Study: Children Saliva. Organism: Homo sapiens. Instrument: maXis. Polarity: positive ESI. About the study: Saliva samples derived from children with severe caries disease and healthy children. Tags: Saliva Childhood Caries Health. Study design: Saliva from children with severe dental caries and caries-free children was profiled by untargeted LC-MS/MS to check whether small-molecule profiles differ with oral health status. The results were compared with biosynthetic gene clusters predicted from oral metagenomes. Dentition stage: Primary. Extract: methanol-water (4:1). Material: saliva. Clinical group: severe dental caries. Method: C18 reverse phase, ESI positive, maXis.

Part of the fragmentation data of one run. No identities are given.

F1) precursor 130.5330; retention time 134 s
- 79.006,19
- 81.021,100
- 88.934,54
- 113.056,79
- 113.976,99

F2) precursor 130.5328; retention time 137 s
- 89.963,29
- 97.012,92
- 99.016,61
- 110.021,77
- 111.023,100
- 113.961,75
- 123.973,86

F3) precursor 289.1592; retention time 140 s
- 151.075,55
- 165.088,27
- 173.039,15
- 185.080,24
- 190.869,10
- 195.101,100
- 196.096,23
- 202.900,11
- 203.000,15
- 210.177,14
- 223.118,49
- 225.106,4
- 227.127,16
- 229.143,5
- 234.795,6
- 239.121,30
- 248.891,12
- 254.897,9
- 256.941,11
- 257.132,36
- 258.135,10
- 261.142,14
- 264.844,14
- 273.245,17

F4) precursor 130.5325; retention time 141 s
- 86.020,36
- 103.976,28
- 110.016,22
- 113.065,28
- 113.964,100
- 119.016,42

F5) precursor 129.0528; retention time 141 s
- 87.004,89
- 110.021,100
- 125.001,60

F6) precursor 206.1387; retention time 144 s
- 104.075,11
- 137.968,8
- 142.115,11
- 142.992,6
- 145.929,6
- 186.950,10
- 188.125,8
- 189.133,8
- 189.160,13
- 206.141,100

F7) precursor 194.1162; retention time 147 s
- 136.961,36
- 142.965,5
- 151.060,26
- 152.957,22
- 165.088,59
- 189.041,18
- 194.114,100

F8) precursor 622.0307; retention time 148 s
- 165.939,3
- 207.979,2
- 212.915,2
- 225.931,2
- 227.926,2
- 267.939,4
- 268.923,3
- 268.990,2
- 287.951,3
- 289.936,2
- 311.949,2
- 315.966,2
- 327.963,2
- 329.955,4
- 333.955,3
- 349.150,2
- 352.972,3
- 373.047,2
- 385.066,2
- 391.984,2
- 393.994,2
- 410.906,2
- 436.006,3
- 476.000,4
- 477.990,7
- 540.002,9
- 558.019,10
- 622.028,100

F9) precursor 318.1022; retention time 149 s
- 117.057,52
- 166.037,53
- 166.994,34
- 167.011,42
- 167.033,33
- 168.019,43
- 184.042,33
- 189.135,33
- 217.852,57
- 226.051,27
- 227.050,40
- 231.879,31
- 235.240,40
- 244.065,100
- 258.081,22
- 259.875,31
- 267.872,46
- 270.041,25
- 272.855,23
- 272.874,38
- 275.023,34
- 276.027,42
- 278.027,26
- 285.090,35
- 286.083,27
- 295.893,46
- 296.895,45
- 316.134,29

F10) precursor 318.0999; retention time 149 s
- 103.048,17
- 109.120,13
- 127.148,19
- 148.025,16
- 160.994,14
- 162.828,15
- 166.031,24
- 167.017,25
- 191.881,9
- 195.103,13
- 197.108,9
- 213.875,20
- 226.054,22
- 244.064,100
- 246.070,14
- 250.023,10
- 278.028,16
- 296.052,11
- 296.875,10
- 301.022,8
- 307.889,12
- 318.101,25

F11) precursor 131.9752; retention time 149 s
- 113.962,100

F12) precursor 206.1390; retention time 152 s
- 102.055,70
- 135.946,64
- 170.117,67
- 175.117,89
- 188.024,38
- 188.127,100

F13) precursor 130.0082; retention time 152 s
- 90.001,13
- 99.013,82
- 109.952,42
- 110.069,24
- 110.124,31
- 110.145,21
- 113.061,54
- 113.964,100

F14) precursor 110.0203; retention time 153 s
- 78.000,23
- 87.004,100
- 90.006,21
- 90.949,14
- 95.952,15
- 99.014,65
- 100.031,18
- 102.933,16
- 110.018,65

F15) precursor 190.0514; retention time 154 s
- 95.083,21
- 97.067,17
- 103.958,16
- 113.962,5
- 148.944,16
- 148.964,22
- 149.966,35
- 150.934,14
- 167.945,10
- 170.009,14
- 173.041,20
- 190.047,100

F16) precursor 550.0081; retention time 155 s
- 115.960,31
- 117.959,11
- 133.964,15
- 166.941,12
- 174.000,12
- 234.916,14
- 238.952,11
- 250.912,10
- 257.921,8
- 297.235,10
- 311.224,11
- 329.976,9
- 341.802,8
- 347.425,19
- 352.813,13
- 392.054,13
- 453.933,11
- 470.984,12
- 508.996,14
- 518.473,17
- 525.977,17
- 526.995,100
- 527.489,28
- 529.084,16
- 538.500,12
- 539.002,8
- 546.011,11
- 550.001,11

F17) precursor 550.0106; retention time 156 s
- 113.966,6
- 115.959,36
- 133.967,14
- 151.965,7
- 166.948,6
- 243.944,5
- 259.933,5
- 267.993,6
- 300.111,6
- 321.942,6
- 360.961,5
- 407.482,6
- 439.520,7
- 469.269,6
- 470.982,15
- 486.814,7
- 489.083,6
- 491.020,6
- 503.279,6
- 519.498,6
- 525.773,6
- 526.993,100
- 527.483,16
- 527.516,17
- 538.500,19
- 538.992,8
- 539.010,9
- 540.004,5

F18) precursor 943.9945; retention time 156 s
- 216.942,4
- 401.983,5
- 430.687,13
- 458.822,11
- 468.708,9
- 494.180,11
- 506.861,9
- 520.903,8
- 530.884,7
- 563.028,8
- 570.763,4
- 603.925,9
- 619.725,5
- 632.264,3
- 641.091,17
- 652.599,2
- 679.538,4
- 689.013,6
- 712.822,8
- 723.160,7
- 730.806,13
- 767.715,9
- 809.082,14
- 825.581,12
- 847.914,11
- 923.969,7
- 943.985,100

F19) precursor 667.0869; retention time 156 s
- 225.928,3
- 239.237,5
- 248.981,11
- 253.905,4
- 259.057,4
- 267.937,8
- 272.935,5
- 291.937,2
- 311.950,4
- 373.961,4
- 379.246,3
- 393.981,8
- 415.960,5
- 416.969,6
- 475.988,4
- 476.999,4
- 478.992,4
- 508.810,3
- 530.950,6
- 539.993,17
- 540.997,3
- 566.948,6
- 583.961,3
- 622.030,100
- 623.028,10
- 623.132,2
- 624.023,3
- 635.489,5

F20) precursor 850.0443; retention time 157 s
- 196.097,7
- 228.126,10
- 305.929,8
- 359.955,12
- 377.135,9
- 431.971,10
- 432.940,9
- 440.197,9
- 451.950,12
- 481.978,6
- 504.987,5
- 553.012,7
- 559.013,10
- 620.341,11
- 628.846,7
- 645.946,14
- 649.303,11
- 675.980,33
- 738.892,6
- 767.958,6
- 807.998,100
- 808.091,8
- 808.998,20
- 812.359,6
- 816.832,10
- 820.547,5
- 830.829,8
- 850.046,58

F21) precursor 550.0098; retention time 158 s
- 115.960,34
- 133.132,19
- 133.970,19
- 182.968,16
- 212.103,17
- 238.161,19
- 238.963,13
- 245.938,17
- 254.976,22
- 319.925,22
- 321.930,14
- 328.091,12
- 393.846,20
- 431.935,15
- 467.825,14
- 480.743,12
- 482.504,16
- 490.249,15
- 508.980,23
- 510.087,12
- 515.968,15
- 526.998,100
- 527.491,30
- 538.504,48
- 539.024,18
- 539.505,16
- 540.007,15
- 545.947,15

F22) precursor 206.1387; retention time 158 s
- 76.076,32
- 84.043,23
- 111.116,20
- 149.973,23
- 183.007,24
- 184.973,24
- 187.056,21
- 187.952,17
- 188.124,34
- 206.135,100

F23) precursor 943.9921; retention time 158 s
- 189.924,8
- 344.172,9
- 433.861,3
- 471.314,10
- 512.799,3
- 623.023,7
- 653.742,8
- 763.880,5
- 780.264,6
- 795.960,9
- 835.169,3
- 865.725,6
- 906.942,11
- 921.993,6
- 941.261,6
- 943.995,100

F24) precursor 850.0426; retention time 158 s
- 226.108,13
- 250.905,10
- 295.195,6
- 315.839,8
- 359.923,6
- 361.807,7
- 388.984,9
- 390.819,6
- 391.942,9
- 431.929,7
- 472.905,12
- 492.977,8
- 503.975,15
- 610.654,7
- 616.995,4
- 675.958,7
- 676.001,8
- 700.710,7
- 712.638,9
- 733.080,5
- 735.939,7
- 759.115,3
- 807.500,5
- 807.920,11
- 808.000,100
- 808.990,34
- 843.682,12
- 850.034,27

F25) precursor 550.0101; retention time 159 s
- 95.006,8
- 115.961,65
- 155.991,17
- 166.939,13
- 174.986,9
- 190.951,9
- 229.934,12
- 247.938,9
- 310.969,9
- 338.051,11
- 339.210,9
- 341.934,12
- 345.199,9
- 383.057,11
- 387.964,13
- 409.951,9
- 431.951,12
- 433.940,8
- 510.001,11
- 517.989,11
- 518.995,12
- 525.988,18
- 526.504,23
- 526.991,100
- 527.496,28
- 529.186,9
- 538.498,35
- 539.014,10

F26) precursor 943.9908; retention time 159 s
- 234.925,7
- 326.967,11
- 345.205,12
- 501.942,5
- 506.834,10
- 558.370,11
- 580.065,9
- 658.103,5
- 748.904,12
- 754.083,10
- 758.052,3
- 808.944,10
- 822.969,3
- 823.670,4
- 922.003,5
- 943.981,100

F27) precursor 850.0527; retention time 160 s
- 129.100,15
- 175.981,14
- 228.114,5
- 286.860,14
- 295.147,15
- 319.932,21
- 345.118,11
- 357.951,10
- 359.945,6
- 364.903,14
- 425.921,8
- 428.957,10
- 445.131,8
- 449.959,6
- 466.245,11
- 523.952,8
- 524.950,9
- 552.012,10
- 556.750,8
- 563.991,10
- 651.914,6
- 675.993,13
- 688.747,6
- 759.261,10
- 807.997,100
- 808.979,11
- 817.837,10
- 850.049,38

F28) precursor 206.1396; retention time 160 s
- 129.938,11
- 163.945,8
- 166.948,7
- 170.116,9
- 182.957,9
- 186.958,12
- 188.128,14
- 206.141,100

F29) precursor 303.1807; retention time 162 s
- 139.076,5
- 158.922,1
- 165.088,37
- 166.089,16
- 192.916,5
- 195.098,100
- 196.118,4
- 201.092,3
- 220.923,4
- 221.039,3
- 226.893,5
- 230.151,5
- 234.000,7
- 241.145,11
- 245.036,7
- 251.164,4
- 261.086,6
- 263.062,7
- 268.897,4
- 271.154,27
- 272.121,6
- 281.052,9
- 285.281,4

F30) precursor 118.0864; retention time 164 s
- 99.948,14
- 118.085,100

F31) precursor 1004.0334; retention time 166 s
- 386.766,11
- 394.857,6
- 543.783,5
- 648.438,12
- 719.172,10
- 741.919,9
- 811.180,8
- 834.702,5
- 848.914,11
- 851.583,3
- 873.593,10
- 898.703,6
- 943.990,100
- 944.873,5
- 944.991,28

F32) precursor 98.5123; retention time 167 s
- 87.004,100
- 89.979,24
- 90.967,17
- 96.011,26

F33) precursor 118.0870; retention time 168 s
- 118.030,15
- 118.084,100
- 118.130,31
- 118.192,5

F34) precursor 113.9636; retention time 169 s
- 102.509,23
- 113.964,100

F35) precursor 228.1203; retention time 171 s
- 125.096,31
- 184.102,31
- 186.957,100
- 204.969,21
- 209.111,28
- 210.132,19
- 211.150,5
- 228.117,56

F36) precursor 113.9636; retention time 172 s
- 113.014,18
- 113.965,100
- 114.090,29
- 114.440,17

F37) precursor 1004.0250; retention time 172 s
- 83.022,12
- 240.117,11
- 564.518,7
- 609.788,7
- 641.544,14
- 657.998,8
- 661.754,12
- 701.117,7
- 803.309,14
- 819.614,15
- 826.045,4
- 826.876,6
- 843.767,8
- 868.685,13
- 911.941,16
- 920.502,16
- 922.054,8
- 926.819,9
- 937.938,4
- 944.006,100
- 944.977,14
- 957.967,3

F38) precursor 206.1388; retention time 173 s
- 103.985,14
- 165.935,18
- 172.035,24
- 177.021,18
- 188.129,32
- 189.154,5
- 206.140,100

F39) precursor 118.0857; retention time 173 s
- 118.087,100
- 118.364,4

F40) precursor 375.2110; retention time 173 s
- 163.072,100
- 164.077,15
- 165.085,42
- 165.937,12
- 177.087,42
- 181.081,14
- 193.084,9
- 195.098,50
- 207.097,29
- 209.122,10
- 236.124,11
- 237.121,18
- 239.124,19
- 257.196,14
- 267.130,51
- 268.134,11
- 268.160,9
- 282.129,9
- 283.144,17
- 285.143,21
- 291.856,13
- 311.156,27
- 314.165,12
- 326.934,13
- 333.009,11
- 343.181,11
- 344.184,10
- 361.190,15

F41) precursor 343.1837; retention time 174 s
- 117.091,25
- 163.078,57
- 165.083,34
- 176.898,25
- 177.096,28
- 179.003,30
- 192.965,21
- 207.096,46
- 208.096,29
- 221.139,15
- 267.130,100
- 271.150,26
- 283.066,9
- 289.183,17
- 291.940,22
- 301.140,18
- 303.063,29
- 314.165,42
- 319.055,15
- 325.126,42
- 325.157,15

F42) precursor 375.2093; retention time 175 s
- 144.074,8
- 153.130,6
- 163.071,53
- 165.092,18
- 177.082,20
- 178.091,6
- 195.099,34
- 206.071,10
- 207.101,54
- 208.102,12
- 209.115,6
- 235.104,12
- 239.121,12
- 254.157,6
- 267.131,100
- 268.127,14
- 282.129,11
- 283.151,24
- 284.150,8
- 285.145,30
- 311.159,20
- 312.162,6
- 314.153,30
- 315.116,6
- 343.183,65
- 344.186,22
- 361.194,27
- 362.200,6

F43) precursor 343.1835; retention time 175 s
- 163.080,28
- 177.088,60
- 185.156,37
- 192.095,36
- 195.101,60
- 206.080,22
- 207.101,92
- 208.091,24
- 208.780,12
- 210.041,12
- 217.174,26
- 239.125,35
- 253.139,30
- 255.131,20
- 258.790,21
- 265.036,11
- 267.130,100
- 271.149,29
- 271.966,26
- 274.852,15
- 283.159,26
- 290.788,21
- 301.073,36
- 302.081,22
- 307.130,24
- 307.158,18
- 313.224,28
- 340.121,21

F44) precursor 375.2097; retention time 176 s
- 163.072,41
- 165.089,16
- 177.089,37
- 178.091,7
- 189.157,6
- 195.101,18
- 206.114,7
- 207.099,29
- 208.100,7
- 237.124,15
- 238.101,23
- 239.121,21
- 267.132,100
- 271.157,6
- 279.136,10
- 282.132,9
- 283.148,16
- 285.140,57
- 310.161,7
- 311.158,28
- 312.155,6
- 314.159,22
- 314.334,6
- 331.218,6
- 332.258,6
- 343.183,68
- 361.196,25
- 362.200,7

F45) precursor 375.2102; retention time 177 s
- 163.072,90
- 165.088,27
- 177.089,30
- 178.091,8
- 195.098,26
- 206.081,7
- 207.098,24
- 208.088,6
- 235.124,8
- 237.122,7
- 238.108,12
- 239.123,22
- 241.135,6
- 267.131,100
- 268.135,8
- 271.146,5
- 279.131,4
- 282.133,12
- 283.152,25
- 284.158,5
- 285.142,18
- 311.158,19
- 313.171,4
- 314.155,13
- 343.183,44
- 344.180,7
- 361.195,18
- 362.184,4

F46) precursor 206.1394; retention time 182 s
- 76.074,11
- 105.033,29
- 143.993,11
- 170.116,35
- 184.979,15
- 189.123,21
- 206.141,100

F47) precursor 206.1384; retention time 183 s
- 105.029,15
- 139.978,10
- 146.062,8
- 163.939,22
- 184.970,13
- 188.127,14
- 206.135,100

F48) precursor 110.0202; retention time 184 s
- 81.936,10
- 86.005,6
- 87.004,100
- 90.007,13
- 93.910,6
- 98.016,8
- 98.970,4
- 99.013,32
- 99.041,2
- 103.091,2
- 107.075,4
- 110.019,39

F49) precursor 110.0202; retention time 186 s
- 77.999,53
- 82.996,22
- 87.004,76
- 88.024,16
- 90.005,16
- 96.012,24
- 98.974,6
- 99.013,77
- 102.935,7
- 110.019,100

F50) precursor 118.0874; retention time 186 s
- 105.100,2
- 118.086,100

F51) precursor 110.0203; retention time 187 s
- 77.998,19
- 81.937,8
- 81.959,7
- 87.004,72
- 90.010,18
- 99.015,10
- 99.107,4
- 99.861,2
- 99.945,17
- 110.020,100
